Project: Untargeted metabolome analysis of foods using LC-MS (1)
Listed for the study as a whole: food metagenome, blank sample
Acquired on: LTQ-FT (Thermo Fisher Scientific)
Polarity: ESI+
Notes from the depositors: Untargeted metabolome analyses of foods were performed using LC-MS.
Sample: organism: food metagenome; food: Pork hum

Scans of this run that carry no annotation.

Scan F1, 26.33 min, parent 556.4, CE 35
245.3:16
260.6:7
299.9:10
311.2:14
323.3:23
332.4:27
343.2:23
390.3:25
390.9:100
440.3:14
443.2:41
477.4:16
494.1:11
514.8:9
523.1:12
529.2:16
532.7:51

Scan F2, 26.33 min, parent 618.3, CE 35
240.1:21
284.0:51
286.1:19
317.3:15
352.3:37
357.1:25
386.2:28
397.2:15
405.2:34
409.9:14
435.2:30
444.5:17
448.5:21
449.3:27
450.0:17
453.2:100
454.3:32
461.0:60
466.3:14
472.6:29
473.2:25
488.4:37
510.6:12
514.1:96
515.0:35
516.9:19
520.5:16
555.3:27
559.0:18
560.5:14
571.5:25
585.8:52
590.1:12
595.2:89
596.5:62
606.8:55

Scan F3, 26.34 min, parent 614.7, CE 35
179.0:30
326.4:14
415.7:100
432.2:71
449.3:36
449.9:41
557.0:22
585.6:10

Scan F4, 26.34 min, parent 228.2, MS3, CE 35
112.5:1
115.9:8
117.0:14
182.1:16
210.1:100

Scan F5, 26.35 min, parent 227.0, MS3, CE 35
69.9:3
116.0:25
180.4:3
181.1:3
209.0:100

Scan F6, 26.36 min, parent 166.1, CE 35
120.0:100
147.8:1
148.9:9

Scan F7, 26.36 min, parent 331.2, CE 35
120.0:3
165.9:100
215.2:5
220.1:3
224.9:5
241.9:30
313.3:9
314.2:2

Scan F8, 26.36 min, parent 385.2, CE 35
116.1:2
167.1:3
183.2:5
220.1:60
221.2:3
222.3:6
229.1:1
237.9:4
253.1:3
266.1:1
270.1:4
271.3:2
287.0:2
301.1:5
313.6:3
324.7:2
339.1:26
340.1:2
341.3:2
349.2:1
351.7:18
352.7:8
356.5:15
357.2:2
362.8:4
365.6:6
367.3:100
368.2:14
370.0:10
376.1:22
377.9:21

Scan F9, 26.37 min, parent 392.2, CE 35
119.9:8
121.0:5
131.1:1
150.0:2
166.1:56
167.1:49
209.1:3
210.2:1
227.1:98
228.0:100
245.2:1
246.1:2
280.1:1
317.3:1
375.6:6
376.3:1
377.6:2
378.3:4
380.4:1
382.1:3

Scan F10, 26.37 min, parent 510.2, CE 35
147.1:5
165.0:9
166.1:100
173.9:2
183.0:63
229.0:2
259.2:3
327.0:2
345.0:19
346.1:8
347.1:6
351.6:3
355.2:2
359.3:5
363.1:3
364.3:5
377.4:7
380.9:3
401.5:2
427.3:3
436.1:2
449.5:2
450.9:7
457.5:7
459.3:2
461.1:5
465.3:3
466.2:6
469.8:3
471.9:7
477.0:7
492.0:27
498.3:3
499.1:5
500.9:46
502.1:8

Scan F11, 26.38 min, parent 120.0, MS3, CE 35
90.9:27
92.9:100
102.9:27
119.8:14

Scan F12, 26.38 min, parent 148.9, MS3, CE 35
102.0:26
130.9:100
144.6:2

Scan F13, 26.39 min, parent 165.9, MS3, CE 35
77.3:4
120.0:100
149.1:16

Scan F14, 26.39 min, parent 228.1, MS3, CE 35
69.9:1
106.0:1
115.9:21
117.0:16
181.0:1
182.1:12
200.3:2
210.1:100

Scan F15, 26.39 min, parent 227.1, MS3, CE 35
116.0:26
181.0:8
209.1:100

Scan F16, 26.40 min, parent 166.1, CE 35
119.9:100
147.8:2
148.9:11

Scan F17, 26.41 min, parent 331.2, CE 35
119.9:3
166.0:100
189.2:2
203.1:3
211.3:1
212.1:1
214.2:4
216.5:1
217.2:2
225.2:3
242.1:10
248.2:1
249.4:1
256.2:1
269.3:3
277.2:1
285.2:1
311.1:2
313.1:10
321.8:2

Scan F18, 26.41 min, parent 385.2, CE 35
154.0:1
178.1:5
214.1:4
220.0:100
222.1:7
236.9:2
249.1:4
250.3:4
252.1:7
253.1:15
270.3:2
284.0:6
299.0:2
325.1:5
329.2:20
339.0:16
341.1:1
349.3:12
367.1:77
368.2:16
375.0:3
376.2:2

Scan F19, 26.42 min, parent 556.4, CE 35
257.9:6
260.6:14
264.3:3
269.3:7
275.1:3
293.4:2
297.8:4
311.0:3
330.1:15
339.3:4
340.5:2
357.5:3
391.1:100
396.1:2
400.4:2
423.2:3
425.6:4
431.5:2
437.4:5
441.1:3
467.4:10
472.2:5
474.0:12
482.3:2
497.5:3
501.8:8
504.1:13
510.5:3
511.1:2
524.5:9
526.4:3
538.2:32
539.5:5
540.5:3
547.3:16
548.3:10

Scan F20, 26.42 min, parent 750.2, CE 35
257.8:25
379.2:64
406.5:23
479.7:18
495.1:84
577.9:65
585.4:8
596.2:29
637.5:34
642.4:19
667.0:83
684.0:88
695.0:74
715.4:41
717.5:50
718.6:56
719.4:100
728.2:44
732.9:17

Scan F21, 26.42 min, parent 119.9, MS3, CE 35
90.6:9
93.0:100
103.0:8

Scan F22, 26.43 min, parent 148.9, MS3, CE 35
130.8:100

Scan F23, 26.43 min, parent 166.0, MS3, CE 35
120.0:100
149.0:13

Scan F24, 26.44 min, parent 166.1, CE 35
120.0:100
147.8:1
148.9:11

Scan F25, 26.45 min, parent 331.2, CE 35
120.0:5
161.3:2
164.9:1
166.1:100
203.3:4
214.0:2
217.3:4
218.2:1
225.1:2
242.0:4
254.8:1
298.0:4
303.0:1
313.2:6
318.9:5

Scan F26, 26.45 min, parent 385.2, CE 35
159.2:4
166.3:3
167.0:4
174.1:1
198.2:2
220.1:48
221.9:9
225.3:2
236.9:2
238.0:3
248.1:4
250.3:5
251.2:2
252.1:3
253.1:1
270.1:4
278.5:2
285.0:1
294.1:2
297.5:2
301.0:3
302.7:4
325.1:2
332.8:6
339.1:49
341.1:4
346.1:2
349.1:6
353.3:2
361.8:1
367.1:100
368.2:3
371.2:2
372.7:4
377.1:7
378.8:5

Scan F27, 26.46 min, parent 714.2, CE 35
206.4:1
356.2:1
357.4:3
383.1:1
436.8:2
496.5:2
528.6:1
531.1:1
545.4:2
549.1:100
557.7:6
567.6:2
582.9:1
585.3:2
596.4:3
598.4:3
600.7:1
631.7:1
654.0:8
656.1:2
665.0:3
667.4:3
668.5:2
669.8:1
674.4:8
683.1:3
683.9:2
689.0:4
695.5:6
696.4:1
697.4:2
702.9:4

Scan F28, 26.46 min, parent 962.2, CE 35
414.2:13
417.9:2
447.4:15
515.3:10
556.5:11
607.2:14
618.2:8
713.2:5
724.5:43
742.5:40
783.4:4
793.6:7
815.3:7
817.6:79
839.4:13
852.4:24
860.1:3
871.1:36
924.6:14
931.0:18
939.7:30
943.8:100
953.0:12

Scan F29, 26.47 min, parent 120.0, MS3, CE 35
81.1:60
91.1:100
92.9:27

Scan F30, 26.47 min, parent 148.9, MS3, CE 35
131.0:100
